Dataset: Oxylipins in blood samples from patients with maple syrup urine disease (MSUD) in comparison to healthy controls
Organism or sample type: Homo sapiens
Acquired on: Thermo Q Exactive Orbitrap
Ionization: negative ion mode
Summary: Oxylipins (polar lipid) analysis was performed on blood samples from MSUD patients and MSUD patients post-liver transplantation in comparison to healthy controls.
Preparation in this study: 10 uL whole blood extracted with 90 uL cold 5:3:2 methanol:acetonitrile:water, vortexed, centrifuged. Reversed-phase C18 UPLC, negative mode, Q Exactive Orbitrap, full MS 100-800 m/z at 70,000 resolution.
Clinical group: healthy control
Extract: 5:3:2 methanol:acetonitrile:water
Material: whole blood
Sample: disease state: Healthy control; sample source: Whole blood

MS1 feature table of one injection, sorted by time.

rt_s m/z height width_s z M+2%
133 212.979 4.6e4 16 - -
133 444.181 4.6e4 3 - -
134 149.060 9.3e4 4 - -
134 214.144 1.2e5 10 - -
134 199.097 2.7e5 10 1 -
134 160.975 1.9e5 6 - -
134 225.061 5.1e4 72 - -
135 283.119 1.4e5 4 - -
135 241.108 7.6e4 38 - -
135 269.013 4.5e4 4 - -
135 488.208 1.3e5 10 - -
135 532.234 1.2e5 4 - -
135 155.107 1.1e5 8 - -
135 116.931 5.6e4 10 - -
135 436.174 5.0e4 1 - -
135 369.022 4.4e4 89 - -
136 187.087 1.0e5 7 - -
136 246.038 9.3e4 7 - -
136 268.083 9.2e4 3 - -
136 308.009 6.1e4 8 - -
136 127.075 7.1e4 71 - -
136 220.967 6.7e4 4 - -
136 236.009 5.6e4 3 - -
136 287.612 4.6e4 4 - -
136 165.091 5.2e4 3 - -
137 381.107 1.8e5 3 - -
137 275.045 1.1e5 6 - -
137 385.170 8.2e4 5 - -
137 271.145 6.1e4 2 - -
137 473.651 4.9e4 7 - -
137 548.229 1.9e5 5 1 -
137 509.239 7.9e4 5 - -
137 287.952 7.5e4 105 - -
137 172.105 7.4e4 10 - -
137 552.200 7.2e4 5 - -
137 411.203 7.1e4 4 - -
137 409.224 6.7e4 11 - -
137 133.065 5.2e4 4 - -
137 130.965 4.4e4 13 - -
138 347.171 2.0e5 5 - -
138 602.193 5.0e4 6 - -
138 479.970 4.5e4 20 - -
138 448.213 8.1e4 4 - -
138 525.271 9.2e4 3 - -
138 448.176 8.2e4 4 - -
138 458.197 6.9e4 5 - -
138 542.215 6.2e4 4 - -
138 193.086 4.8e4 3 - -
138 590.275 4.6e4 5 - -
139 352.086 1.0e5 4 - -
139 203.045 7.1e4 5 - -
139 213.074 2.5e5 6 - -
140 143.107 2.7e5 4 - -
140 160.975 2.0e5 2 - -
140 104.952 8.1e4 128 - -
140 345.146 6.2e4 3 - -
140 136.939 4.5e4 11 - -
140 224.056 4.4e4 8 - -
140 239.092 1.7e5 4 - -
140 405.192 1.6e5 2 1 -
140 541.266 1.2e5 2 - -
140 255.085 6.8e4 5 - -
140 464.207 6.7e4 5 - -
140 389.182 5.5e4 4 - -
140 468.179 5.5e4 4 - -
140 159.981 4.8e4 12 - -
140 446.197 4.2e5 5 1 -
140 385.224 8.6e4 21 - -
140 612.316 6.0e4 7 - -
140 369.175 5.2e4 2 - -
141 614.332 2.1e5 4 1 -
141 160.975 2.0e5 2 - -
141 256.059 5.5e4 3 - -
141 188.071 1.4e5 3 - -
141 480.178 7.0e4 8 - -
141 331.177 5.2e4 21 - -
141 479.229 5.2e4 3 - -
141 378.918 4.6e4 11 - -
141 508.232 6.3e4 3 - -
142 463.255 6.5e4 10 - -
142 130.065 2.2e5 5 - -
142 185.081 1.6e5 61 - -
142 329.115 1.7e5 8 1 -
142 343.130 9.3e4 4 - -
142 433.208 6.8e4 6 - -
142 397.178 6.6e4 2 - -
142 207.102 6.5e4 10 - -
142 375.156 5.6e4 2 - -
142 522.188 5.4e4 2 - -
142 159.029 5.0e4 23 - -
142 383.208 4.9e4 9 - -
142 211.134 4.8e4 9 - -
142 187.082 4.4e4 7 - -
143 526.279 7.7e4 4 - -
143 206.033 5.8e4 6 - -
143 524.249 5.7e4 1 - -
143 231.033 4.6e4 3 - -
143 281.074 7.5e4 3 - -
143 341.049 5.9e4 2 - -
143 279.124 5.5e4 9 - -
